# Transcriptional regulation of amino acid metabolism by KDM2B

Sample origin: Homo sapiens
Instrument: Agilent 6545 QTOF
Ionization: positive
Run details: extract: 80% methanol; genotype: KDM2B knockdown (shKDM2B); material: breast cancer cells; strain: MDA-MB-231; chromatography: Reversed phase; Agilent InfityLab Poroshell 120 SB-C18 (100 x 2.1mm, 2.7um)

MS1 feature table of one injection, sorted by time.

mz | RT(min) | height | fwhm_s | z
135.0801 | 12.56 | 3.5e5 | 18 | -
228.1953 | 12.56 | 3.3e5 | 6 | -
444.0466 | 12.56 | 1.7e5 | 6 | 3
218.1748 | 12.56 | 1.6e5 | 7 | -
125.9861 | 12.57 | 3.9e5 | 330 | -
134.9963 | 12.57 | 3.4e5 | 12 | -
298.2006 | 12.57 | 2.4e5 | 4 | -
402.3083 | 12.57 | 2.0e5 | 3 | 2
408.3325 | 12.57 | 2.0e5 | 5 | 2
419.3146 | 12.58 | 1.5e6 | 37 | -
195.1012 | 12.58 | 6.8e5 | 5 | 1
183.1376 | 12.58 | 4.4e5 | 6 | -
213.1593 | 12.58 | 1.6e5 | 25 | -
307.0956 | 12.60 | 1.1e6 | 5 | 1
436.2535 | 12.60 | 3.1e5 | 6 | 1
114.0914 | 12.62 | 2.7e5 | 12 | -
319.3036 | 12.62 | 1.7e5 | 8 | -
323.1588 | 12.63 | 3.0e5 | 4 | -
288.1797 | 12.63 | 2.6e5 | 3 | -
381.2428 | 12.64 | 1.5e6 | 4 | 2
430.2601 | 12.64 | 5.6e5 | 4 | 2
466.1993 | 12.64 | 3.6e5 | 4 | 1
793.5048 | 12.64 | 3.4e5 | 4 | 1
573.3731 | 12.64 | 2.2e5 | 4 | 1
153.1270 | 12.64 | 2.0e5 | 27 | -
318.2997 | 12.64 | 2.0e5 | 4 | -
316.2110 | 12.64 | 1.6e5 | 28 | -
441.7979 | 12.65 | 3.6e5 | 4 | 2
253.1067 | 12.65 | 2.5e5 | 6 | -
823.5158 | 12.65 | 1.5e5 | 5 | 1
412.2603 | 12.66 | 1.7e5 | 4 | -
296.1853 | 12.67 | 7.3e5 | 5 | 1
280.1538 | 12.67 | 1.5e5 | 3 | -
265.1033 | 12.70 | 4.0e5 | 6 | 1
249.1477 | 12.70 | 2.6e5 | 7 | -
225.1955 | 12.71 | 3.5e5 | 3 | -
185.1533 | 12.71 | 3.2e5 | 16 | -
274.2005 | 12.73 | 1.5e5 | 8 | -
197.1644 | 12.75 | 1.1e6 | 6 | 1
300.2159 | 12.77 | 1.2e6 | 5 | 1
195.1374 | 12.77 | 2.2e5 | 10 | -
270.2052 | 12.77 | 1.6e5 | 5 | -
332.2058 | 12.77 | 1.5e5 | 18 | -
401.8170 | 12.78 | 5.1e5 | 5 | 2
393.8199 | 12.78 | 4.4e5 | 6 | 2
419.3147 | 12.79 | 1.5e6 | 8 | 1
163.1324 | 12.79 | 1.9e5 | 24 | -
186.1484 | 12.79 | 1.6e5 | 4 | -
203.2115 | 12.80 | 1.3e6 | 5 | 1
315.2996 | 12.80 | 3.2e5 | 4 | -
508.1918 | 12.80 | 3.0e5 | 8 | 1
304.2108 | 12.80 | 1.5e5 | 22 | -
398.8778 | 12.82 | 3.6e5 | 64 | -
399.1284 | 12.83 | 4.1e5 | 68 | -
231.1586 | 12.84 | 2.4e5 | 5 | -
217.1429 | 12.84 | 1.9e5 | 7 | -
211.1799 | 12.85 | 6.2e5 | 7 | 1
105.0718 | 12.85 | 6.2e5 | 84 | -
255.1944 | 12.85 | 2.9e5 | 3 | -
111.0804 | 12.85 | 2.2e5 | 139 | -
299.1612 | 12.85 | 1.8e5 | 7 | -
200.1641 | 12.86 | 5.5e5 | 6 | -
479.3577 | 12.86 | 3.9e5 | 4 | 1
355.2104 | 12.86 | 1.6e5 | 5 | -
414.2111 | 12.86 | 1.6e5 | 4 | -
331.2578 | 12.87 | 1.2e6 | 3 | -
287.2321 | 12.87 | 9.6e5 | 3 | -
97.0650 | 12.87 | 3.3e5 | 299 | -
275.2319 | 12.87 | 3.0e5 | 3 | -
372.2367 | 12.87 | 2.7e5 | 5 | 1
500.1847 | 12.87 | 2.1e5 | 5 | -
89.1158 | 12.87 | 2.1e5 | 11 | -
139.1114 | 12.87 | 1.8e5 | 17 | -
531.5020 | 12.87 | 1.7e5 | 54 | -
343.2943 | 12.87 | 1.7e5 | 3 | -
273.2054 | 12.89 | 1.4e6 | 5 | 1
180.1743 | 12.89 | 1.4e6 | 3 | -
317.2791 | 12.89 | 9.9e5 | 4 | -
163.1478 | 12.89 | 6.9e5 | 4 | 1
181.1583 | 12.89 | 6.0e5 | 5 | -
330.1356 | 12.89 | 4.5e5 | 4 | -
209.1533 | 12.89 | 2.9e5 | 8 | -
124.1120 | 12.89 | 2.9e5 | 4 | -
399.3795 | 12.89 | 2.7e5 | 24 | -
138.1274 | 12.89 | 2.6e5 | 3 | -
303.2633 | 12.89 | 2.2e5 | 6 | -
121.1011 | 12.89 | 2.1e5 | 16 | -
169.1219 | 12.89 | 2.1e5 | 3 | -
328.1420 | 12.89 | 2.0e5 | 5 | -
173.1321 | 12.89 | 2.0e5 | 4 | -
706.4419 | 12.89 | 1.9e5 | 5 | 2
339.1353 | 12.89 | 1.6e5 | 3 | -
282.1459 | 12.89 | 1.6e5 | 3 | -
823.5133 | 12.90 | 6.8e5 | 4 | 1
314.1631 | 12.90 | 2.6e5 | 4 | -
383.2828 | 12.90 | 2.3e5 | 4 | 2
208.1690 | 12.90 | 2.1e5 | 4 | -
679.4374 | 12.91 | 3.0e5 | 5 | 1
107.0856 | 12.91 | 1.5e5 | 7 | -
366.2374 | 12.92 | 3.9e5 | 6 | 2
